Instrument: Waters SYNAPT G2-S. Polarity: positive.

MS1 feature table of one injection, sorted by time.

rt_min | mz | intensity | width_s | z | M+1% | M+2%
12.82 | 175.147 | 1.1e3 | 49 | - | - | -
12.82 | 512.334 | 1.1e3 | 13 | - | - | -
12.82 | 635.357 | 1.1e3 | 7 | - | - | -
12.82 | 430.239 | 9.6e2 | 11 | - | - | -
12.82 | 191.128 | 9.2e2 | 10 | - | - | -
12.85 | 535.342 | 3.8e3 | 10 | - | - | -
12.85 | 707.419 | 2.8e3 | 14 | - | - | -
12.85 | 568.471 | 2.5e3 | 8 | - | - | -
12.85 | 593.366 | 2.0e3 | 19 | - | - | -
12.85 | 628.494 | 1.7e3 | 15 | - | - | -
12.87 | 672.519 | 3.4e3 | 11 | 1 | 39 | -
12.87 | 506.356 | 3.2e3 | 5 | - | - | -
12.87 | 552.323 | 2.8e3 | 15 | - | - | -
12.87 | 575.338 | 2.4e3 | 25 | 1 | 47 | -
12.87 | 367.333 | 1.8e3 | 17 | - | - | -
12.87 | 137.082 | 1.7e3 | 110 | - | - | -
12.87 | 675.499 | 1.6e3 | 12 | - | - | -
12.89 | 619.362 | 3.8e3 | 11 | - | - | -
12.89 | 517.365 | 2.7e3 | 4 | - | - | -
12.89 | 381.268 | 2.7e3 | 7 | - | - | -
12.89 | 150.102 | 2.6e3 | 75 | - | - | -
12.89 | 679.443 | 2.5e3 | 12 | - | - | -
12.89 | 409.237 | 2.0e3 | 23 | - | - | -
12.89 | 495.383 | 1.8e3 | 4 | - | - | -
12.89 | 723.409 | 1.8e3 | 25 | - | - | -
12.89 | 223.143 | 1.6e3 | 94 | - | - | -
12.89 | 763.474 | 1.4e3 | 37 | - | - | -
12.89 | 583.388 | 1.3e3 | 23 | - | - | -
12.89 | 689.524 | 1.1e3 | 12 | - | - | -
12.89 | 301.173 | 9.4e2 | 8 | - | - | -
12.90 | 791.471 | 5.2e3 | 23 | 1 | 46 | -
12.90 | 468.383 | 5.0e3 | 7 | - | - | -
12.90 | 473.340 | 5.0e3 | 5 | - | - | -
12.90 | 451.359 | 4.4e3 | 7 | - | - | -
12.90 | 177.112 | 2.9e3 | 75 | - | - | -
12.90 | 122.071 | 2.9e3 | 59 | - | - | -
12.90 | 385.342 | 2.1e3 | 15 | - | - | -
12.90 | 566.353 | 2.0e3 | 32 | - | - | -
12.90 | 489.312 | 1.5e3 | 4 | - | - | -
12.90 | 443.299 | 1.3e3 | 20 | - | - | -
12.90 | 673.275 | 1.1e3 | 6 | - | - | -
12.90 | 577.345 | 1.0e3 | 8 | - | - | -
12.92 | 537.160 | 5.2e3 | 18 | - | - | -
12.92 | 151.097 | 4.9e3 | 72 | - | - | -
12.92 | 401.263 | 3.8e3 | 4 | - | - | -
12.92 | 374.299 | 3.7e3 | 8 | - | - | -
12.92 | 523.324 | 3.3e3 | 10 | - | - | -
12.92 | 647.393 | 2.7e3 | 17 | - | - | -
12.92 | 733.464 | 2.4e3 | 8 | - | - | -
12.92 | 465.238 | 2.2e3 | 10 | - | - | -
12.92 | 577.367 | 2.2e3 | 27 | - | - | -
12.92 | 637.391 | 2.1e3 | 7 | - | - | -
12.92 | 133.085 | 2.0e3 | 8 | - | - | -
12.92 | 875.522 | 1.8e3 | 15 | - | - | -
12.92 | 595.346 | 1.5e3 | 15 | - | - | -
12.92 | 718.529 | 1.5e3 | 12 | - | - | -
12.94 | 701.402 | 3.7e3 | 45 | 1 | 44 | -
12.94 | 538.158 | 3.4e3 | 17 | 1 | 41 | -
12.94 | 483.337 | 2.8e3 | 13 | - | - | -
12.94 | 577.355 | 2.8e3 | 10 | - | - | -
12.94 | 165.113 | 2.5e3 | 91 | - | - | -
12.94 | 677.462 | 2.0e3 | 25 | - | - | -
12.94 | 195.121 | 1.8e3 | 5 | - | - | -
12.94 | 691.505 | 1.8e3 | 44 | - | - | -
12.94 | 134.070 | 1.6e3 | 85 | - | - | -
12.94 | 365.101 | 1.5e3 | 80 | - | - | -
12.94 | 742.471 | 1.2e3 | 5 | - | - | -
12.95 | 399.277 | 2.4e3 | 11 | - | - | -
12.95 | 463.394 | 2.2e3 | 5 | - | - | -
12.95 | 441.349 | 2.0e3 | 7 | - | - | -
12.95 | 737.444 | 1.5e3 | 9 | - | - | -
12.95 | 497.387 | 1.5e3 | 10 | - | - | -
12.95 | 623.374 | 1.5e3 | 14 | - | - | -
12.95 | 599.384 | 1.5e3 | 5 | - | - | -
12.95 | 497.309 | 1.3e3 | 7 | - | - | -
12.95 | 701.528 | 1.3e3 | 14 | - | - | -
12.95 | 607.351 | 1.2e3 | 6 | - | - | -
12.95 | 847.532 | 1.2e3 | 8 | - | - | -
12.95 | 335.215 | 9.6e2 | 7 | - | - | -
12.95 | 140.117 | 9.5e2 | 18 | - | - | -
12.97 | 550.380 | 4.4e3 | 6 | - | - | -
12.97 | 713.493 | 3.4e3 | 13 | 1 | 52 | 26
12.97 | 596.430 | 2.2e3 | 4 | - | - | -
12.97 | 397.323 | 2.1e3 | 7 | - | - | -
12.97 | 343.215 | 1.8e3 | 8 | - | - | -
12.97 | 485.376 | 1.8e3 | 6 | - | - | -
12.97 | 843.385 | 1.7e3 | 32 | - | - | -
12.97 | 181.107 | 1.4e3 | 67 | - | - | -
12.97 | 342.369 | 8.8e2 | 5 | - | - | -
12.99 | 638.566 | 3.0e3 | 8 | - | - | -
12.99 | 609.558 | 2.3e3 | 5 | - | - | -
12.99 | 126.959 | 2.2e3 | 47 | - | - | -
12.99 | 299.256 | 1.4e3 | 6 | - | - | -
12.99 | 341.193 | 1.4e3 | 11 | - | - | -
12.99 | 601.513 | 1.2e3 | 9 | - | - | -
12.99 | 635.358 | 1.1e3 | 7 | - | - | -
12.99 | 162.101 | 1.1e3 | 26 | - | - | -
12.99 | 174.127 | 9.8e2 | 9 | - | - | -
12.99 | 125.081 | 8.5e2 | 10 | - | - | -
13.01 | 726.495 | 3.0e3 | 15 | - | - | -
